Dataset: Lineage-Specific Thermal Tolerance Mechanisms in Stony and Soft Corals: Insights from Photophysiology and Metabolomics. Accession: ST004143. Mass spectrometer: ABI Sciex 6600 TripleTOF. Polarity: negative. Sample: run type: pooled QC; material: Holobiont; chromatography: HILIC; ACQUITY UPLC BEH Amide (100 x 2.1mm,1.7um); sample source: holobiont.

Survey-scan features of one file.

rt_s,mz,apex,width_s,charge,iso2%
83,496.158,8.8e5,21,-,-
83,863.487,6.8e5,9,-,-
83,663.416,1.4e6,11,-,-
83,312.084,8.9e5,9,-,-
83,584.376,7.3e5,5,-,-
84,333.207,7.3e6,7,1,-
84,394.126,4.9e6,13,-,-
84,315.197,2.5e6,6,-,-
84,988.616,1.2e6,18,-,-
84,377.077,1.1e6,7,-,-
84,271.207,1.1e6,4,-,-
84,229.181,9.7e5,4,-,-
84,548.408,9.2e5,5,-,-
85,1071.554,2.9e6,15,-,-
85,182.997,7.8e5,5,-,-
85,508.132,6.9e5,8,-,-
85,492.144,6.7e5,11,-,-
85,129.019,6.0e6,17,-,-
85,662.413,3.2e6,13,-,-
85,1073.568,3.2e6,14,1,-
85,1048.556,1.7e6,10,1,-
85,287.165,1.1e6,5,-,-
85,680.514,9.1e5,28,-,-
85,495.101,7.9e5,7,-,-
86,229.047,8.0e6,9,1,-
86,79.957,4.8e6,50,-,-
86,504.347,1.7e6,9,-,-
86,567.159,1.5e6,11,-,-
86,310.971,1.4e6,9,-,-
87,347.073,1.4e7,10,-,-
87,351.218,1.4e7,8,1,-
87,202.036,5.7e6,9,-,-
87,184.025,3.9e6,11,-,-
87,265.023,3.4e6,13,-,-
87,237.052,3.3e6,31,-,-
87,267.020,1.5e6,10,-,-
87,112.004,1.5e6,13,-,-
87,786.530,1.5e6,7,-,-
87,650.413,1.4e6,11,-,-
87,308.973,1.1e6,9,-,-
87,512.128,1.1e6,8,-,-
87,1046.542,9.8e5,12,-,-
87,400.100,8.0e5,7,-,-
87,868.579,1.1e7,7,1,18
87,393.072,7.4e6,11,1,-
87,813.549,1.1e6,7,-,-
87,914.579,8.8e5,3,-,-
87,320.062,8.5e5,11,-,-
87,261.186,6.4e5,6,-,-
88,292.042,9.6e6,11,1,-
88,531.357,7.2e6,15,1,-
88,155.046,6.3e6,20,-,-
88,353.030,2.6e6,10,-,-
88,1047.552,2.5e6,13,-,-
88,328.079,1.5e6,13,-,-
89,306.083,1.5e7,20,1,-
89,912.633,6.5e6,11,1,18
89,854.564,5.2e6,7,1,29
89,393.301,3.7e6,5,1,-
89,93.021,2.1e6,101,-,-
89,348.076,1.8e6,9,-,-
89,1045.538,1.6e6,15,-,-
89,271.057,1.4e6,20,-,-
89,375.290,1.1e6,5,-,-
89,176.010,1.0e6,19,-,-
89,615.180,8.0e5,13,-,-
89,181.026,7.2e5,3,-,-
89,517.342,6.9e6,15,1,-
89,736.538,4.7e6,9,1,20
89,209.021,1.1e6,24,-,-
89,305.070,1.0e6,8,-,-
89,772.514,9.9e5,3,-,-
89,681.350,8.9e5,3,-,-
89,132.032,7.9e5,9,-,-
89,277.057,7.7e5,5,-,-
89,124.991,7.5e5,8,-,-
89,411.311,6.2e5,3,-,-
90,490.332,1.8e6,15,-,-
90,327.233,7.9e5,9,-,-
90,177.031,7.6e5,9,-,-
91,447.135,3.2e6,13,1,-
91,138.003,2.5e6,15,-,-
91,404.120,1.5e6,7,-,-
91,80.014,1.3e6,17,-,-
91,136.999,1.1e6,44,-,-
91,884.602,9.8e5,7,-,-
91,200.056,8.7e6,17,-,-
91,197.082,4.1e6,7,-,-
91,151.040,3.2e6,7,-,-
91,733.380,3.2e6,13,1,-
91,249.037,2.3e6,13,-,-
91,278.078,1.6e6,14,-,-
91,609.350,1.1e6,19,-,-
91,668.413,8.9e5,17,-,-
91,206.004,6.9e5,13,-,-
91,138.971,6.7e5,5,-,-
92,629.195,3.6e6,11,1,-
92,421.273,2.7e6,12,-,-
92,114.934,2.6e6,56,-,-
92,603.251,1.8e6,15,1,-
92,951.572,1.5e6,15,1,-
92,1070.560,1.1e6,35,-,-
92,99.926,8.2e5,29,-,-
92,642.216,7.8e5,32,-,-
92,157.015,7.4e5,17,-,-
93,80.965,6.0e6,15,-,-
93,110.025,5.6e6,19,-,-
93,250.072,4.0e6,15,-,-
93,462.300,2.5e6,34,-,-
93,380.110,2.1e6,17,-,-
93,399.106,1.5e6,19,-,-
93,319.067,1.3e6,5,-,-
93,420.141,1.2e6,22,-,-
93,322.923,9.6e5,21,-,-
93,741.520,8.3e5,9,-,-
93,350.205,7.5e5,7,-,-
93,242.067,1.2e7,20,1,-
93,137.036,1.2e7,9,1,-
93,138.020,7.0e6,20,-,-
93,489.310,5.9e6,9,-,-
93,539.290,4.8e6,11,-,-
93,177.041,1.7e6,8,-,-
93,183.103,1.6e6,6,-,-
93,281.176,1.6e6,11,-,-
93,566.347,1.5e6,8,-,-
93,123.020,1.1e6,34,-,-
93,142.051,1.0e6,16,-,-
93,341.085,1.0e6,16,-,-
93,438.334,9.5e5,23,-,-
93,518.370,8.9e5,6,-,-
93,474.299,7.5e5,11,-,-
93,548.408,7.3e5,12,-,-
93,158.036,6.9e5,7,-,-
93,451.320,6.8e5,7,-,-
94,105.046,2.8e6,13,-,-
94,230.067,2.6e6,19,-,-
94,667.410,2.5e6,15,-,-
94,109.041,2.1e6,19,-,-
94,261.099,1.2e6,15,-,-
94,145.016,1.1e6,38,-,-
94,366.094,1.0e6,10,-,-
94,133.041,9.0e5,21,-,-
95,216.088,7.5e6,17,-,-
95,303.233,1.6e6,11,-,-
95,283.192,1.1e6,14,-,-
95,86.001,1.0e6,19,-,-
95,958.632,8.5e5,11,-,-
95,323.187,8.1e5,9,-,-
95,781.279,7.8e5,16,-,-
95,227.068,7.1e5,11,-,-
95,509.028,6.3e5,4,-,-
95,491.322,3.0e6,5,-,-
95,82.041,2.3e6,13,-,-
95,782.617,2.1e6,10,-,-
95,935.577,1.9e6,18,1,-
95,490.312,1.4e6,7,-,-
95,532.386,1.3e6,17,-,-
95,113.036,1.3e6,15,-,-
95,97.041,1.1e6,26,-,-
95,173.036,9.2e5,24,-,-
95,199.062,9.0e5,20,-,-
95,165.092,8.7e5,10,-,-
95,955.542,8.4e5,7,-,-
95,103.017,8.3e5,9,-,-
95,139.051,7.3e5,14,-,-
95,237.088,7.1e5,5,-,-
96,116.025,1.3e7,56,1,-
96,89.015,1.1e7,35,-,-
96,108.020,8.0e6,6,-,-
96,98.025,6.6e6,17,-,-
96,117.021,6.1e6,19,-,-
96,230.103,5.0e6,18,1,-
96,305.176,4.8e6,19,-,-
96,100.999,3.7e6,9,-,-
96,554.297,3.5e6,6,1,-
96,534.329,2.7e6,5,-,-
96,269.078,2.6e6,11,-,-
96,120.020,2.3e6,39,-,-
96,120.057,1.7e6,28,-,-
96,254.034,1.7e6,15,-,-
96,169.062,1.6e6,28,-,-
96,279.233,1.6e6,7,-,-
96,408.142,1.4e6,16,-,-
96,540.293,1.4e6,9,-,-
96,133.016,1.3e6,38,-,-
96,172.063,1.3e6,43,-,-
96,171.068,1.2e6,40,-,-
96,359.223,1.2e6,8,-,-
96,133.052,1.2e6,28,-,-
96,124.052,1.1e6,15,-,-
96,246.062,1.1e6,28,-,-
96,144.032,9.9e5,40,-,-
96,147.031,9.3e5,9,-,-
96,115.051,8.7e5,23,-,-
96,144.020,8.6e5,25,-,-
96,132.020,8.5e5,21,-,-
96,572.272,8.4e5,5,-,-
96,97.004,8.1e5,27,-,-
96,823.597,7.6e5,7,-,-
96,132.057,7.6e5,23,-,-
96,176.010,7.5e5,13,-,-
96,893.640,7.1e5,5,-,-
96,121.052,6.8e5,18,-,-
96,255.233,7.3e6,7,1,-
96,253.093,7.3e6,7,1,-
96,509.276,5.4e6,7,1,-
96,837.613,3.5e6,9,1,-
96,301.217,2.5e6,9,-,-
96,339.120,2.2e6,11,-,-
96,287.088,2.1e6,11,-,-
96,461.287,2.0e6,13,-,-
96,545.253,1.9e6,8,-,-
96,551.344,1.7e6,5,-,-
96,547.270,1.2e6,6,-,-
96,726.553,1.2e6,9,-,-
96,114.020,1.0e6,27,-,-
96,283.264,1.0e6,11,-,-
96,303.099,8.2e5,5,-,-
96,96.045,8.1e5,17,-,-
96,121.041,7.8e5,14,-,-
96,103.030,7.5e5,12,-,-
96,187.026,7.4e5,18,-,-
96,830.581,6.9e5,7,-,-
96,126.031,6.2e5,11,-,-
97,275.202,1.3e7,7,1,-
97,552.282,4.3e6,7,-,-
97,511.292,4.2e6,7,1,-
97,273.186,3.6e6,7,1,-
97,854.628,3.5e6,9,1,-
97,277.217,1.9e6,7,-,-
97,588.205,1.6e6,12,-,-
97,475.294,1.1e6,11,-,-
97,840.613,1.1e6,9,1,-
97,783.619,9.5e5,12,-,-
97,229.196,8.8e5,4,-,-
97,86.025,8.8e5,7,-,-
97,241.072,7.6e5,6,-,-
97,94.013,6.2e5,5,-,-
98,75.009,1.5e7,3,-,-
98,571.313,2.5e6,5,1,-
98,569.299,2.5e6,5,-,-
98,253.217,1.1e6,6,-,-
98,809.583,8.6e5,7,-,-
98,324.921,7.7e5,12,-,-
98,826.597,7.7e5,9,-,-
98,175.051,7.6e5,17,-,-
98,185.046,7.1e5,13,-,-
98,572.417,9.5e6,7,1,-
98,460.284,6.2e6,12,-,-
98,149.036,3.3e6,12,-,-
98,857.603,1.6e6,25,-,-
98,635.413,1.4e6,6,-,-
98,188.021,7.7e5,34,-,-
98,561.420,7.6e5,10,-,-
99,568.280,4.4e6,23,-,-
99,558.401,3.8e6,9,1,-
99,239.068,1.4e6,7,-,-
100,333.058,3.2e6,6,-,-
100,83.001,9.5e5,29,-,-
100,195.077,9.1e5,9,-,-
100,106.030,8.8e5,10,-,-
100,321.073,7.5e5,15,-,-
100,227.202,6.4e5,3,-,-
100,171.103,1.2e7,7,1,-
100,676.428,4.7e6,5,1,-
100,1032.525,9.4e5,14,-,-
100,136.052,6.9e5,24,-,-
101,365.270,5.1e6,5,1,-
101,347.259,1.2e6,8,-,-
101,172.026,6.5e5,22,-,-
102,662.412,3.8e6,6,1,-
102,569.281,9.3e5,7,-,-
102,621.397,7.6e5,5,-,-
102,132.032,7.2e5,5,-,-
102,1033.536,2.5e6,15,1,-
102,722.524,1.3e6,17,-,-
102,1058.541,1.1e6,13,-,-
103,151.015,1.7e6,15,-,-
103,1031.522,1.4e6,15,-,-
103,158.036,6.8e5,11,-,-
103,151.026,6.5e5,9,-,-
104,141.031,7.4e6,20,-,-
104,607.381,6.0e6,7,1,-
104,580.363,5.0e6,7,1,21
104,174.044,1.1e6,28,-,-
104,125.036,9.7e5,9,-,-
104,72.045,8.5e5,5,-,-
104,208.037,7.2e5,11,-,-
104,735.534,2.5e6,18,-,-
104,134.895,1.7e6,16,-,-
104,317.063,1.5e6,17,-,-
104,183.042,1.5e6,48,-,-
104,1036.555,6.5e5,8,-,-
105,898.618,1.3e7,16,1,-
105,794.608,3.0e6,16,1,-
105,1057.538,1.8e6,17,-,-
105,709.516,1.5e6,17,-,-
105,896.602,1.1e6,13,1,-
105,323.089,6.4e5,7,-,-
106,884.603,4.3e6,17,1,-
106,1059.552,2.1e6,19,1,31
106,634.381,1.9e6,5,1,-
106,552.331,1.1e6,19,-,-
106,176.035,1.1e6,33,-,-
106,652.418,9.7e5,10,-,-
106,816.548,6.9e5,7,-,-
106,274.057,1.1e7,11,-,-
106,345.094,3.3e6,7,-,-
106,157.012,1.8e6,13,-,-
106,180.041,7.8e5,11,-,-
106,327.218,7.7e5,3,-,-
107,290.052,3.4e6,15,-,-
107,241.083,2.9e6,10,-,-
107,530.370,1.1e6,10,-,-
107,667.334,1.0e6,4,-,-
107,266.034,9.2e5,19,-,-
107,118.918,8.7e5,14,-,-
107,544.256,7.2e5,14,-,-
107,584.375,7.1e5,7,-,-
107,126.031,6.2e5,5,-,-
108,779.584,1.9e6,15,-,-
108,707.504,1.0e6,12,-,-
108,86.001,9.5e5,9,-,-
108,727.504,8.5e5,15,-,-
108,403.189,7.3e5,17,-,-
108,497.167,6.9e5,4,-,-
108,196.011,7.6e6,14,-,-
108,708.509,1.9e6,14,-,-
108,552.227,1.6e6,24,-,-
108,275.060,1.3e6,12,-,-
108,710.521,7.5e5,11,-,-
108,265.057,7.4e5,6,-,-
108,449.150,6.8e5,7,-,-
109,437.304,5.5e6,9,1,-
109,641.318,1.9e6,6,1,-
109,201.150,1.8e6,4,-,-
109,478.365,1.2e6,13,-,-
109,740.521,1.1e6,13,-,-
109,636.397,8.5e5,10,-,-
110,210.077,1.7e6,73,-,-
110,227.068,6.6e5,5,-,-
110,870.586,5.2e6,15,1,-
110,228.051,3.0e6,26,-,-
110,308.062,2.6e6,13,-,-
110,595.334,2.1e6,6,-,-
110,739.516,1.4e6,15,-,-
110,193.087,1.0e6,5,-,-
110,572.271,8.9e5,7,-,-
111,613.287,1.4e7,8,1,-
111,902.600,5.4e6,14,1,20
111,615.302,4.1e6,6,1,-
111,255.233,2.8e6,9,-,-
111,766.576,2.0e6,20,-,-
111,545.253,2.0e6,9,1,32
111,826.598,1.0e6,3,-,-
111,433.309,9.1e5,15,-,-
111,496.158,8.1e5,7,-,-
111,930.608,7.0e5,9,-,-
112,509.275,3.4e6,9,-,-
112,552.282,2.3e6,7,-,-
112,273.186,2.1e6,8,-,-
112,541.269,1.5e6,9,-,-
112,569.298,1.2e6,5,-,-
112,798.589,1.0e6,12,-,-
112,85.008,6.9e5,3,-,-
112,369.130,1.0e7,19,1,-
112,253.093,3.4e6,7,-,-
112,193.000,1.8e6,18,-,-
112,511.291,1.1e6,6,-,-
112,283.264,6.6e5,5,-,-
113,135.031,6.2e6,95,-,-
113,165.989,2.1e6,49,-,-
113,558.194,1.7e6,6,-,-
113,901.642,1.6e6,9,-,-
113,767.580,1.2e6,22,-,-
113,222.078,7.4e5,25,-,-
114,94.981,9.9e6,3,-,-
114,888.633,2.9e6,6,-,-
114,355.078,2.2e6,7,-,-
114,574.189,2.0e6,5,-,-
114,423.288,1.9e6,13,-,-
114,706.474,1.8e6,6,-,-
114,914.658,1.3e6,4,-,-
114,214.954,1.1e6,9,-,-
114,845.611,8.2e5,5,-,-
114,340.898,1.3e7,18,-,-
114,236.990,5.0e6,52,-,-
114,602.464,1.5e6,5,-,-
114,533.233,1.4e6,40,-,-
114,228.997,1.3e6,5,-,-
114,810.647,1.1e6,4,-,-
114,207.041,8.9e5,25,-,-
114,997.556,8.2e5,9,-,-
115,170.997,9.8e6,14,-,-
115,333.207,5.4e6,16,-,-
115,900.630,3.0e6,18,-,-
115,309.207,2.9e6,5,-,-
115,522.273,1.5e6,20,-,-
115,205.025,1.4e6,20,-,-
115,248.963,1.4e6,13,-,-
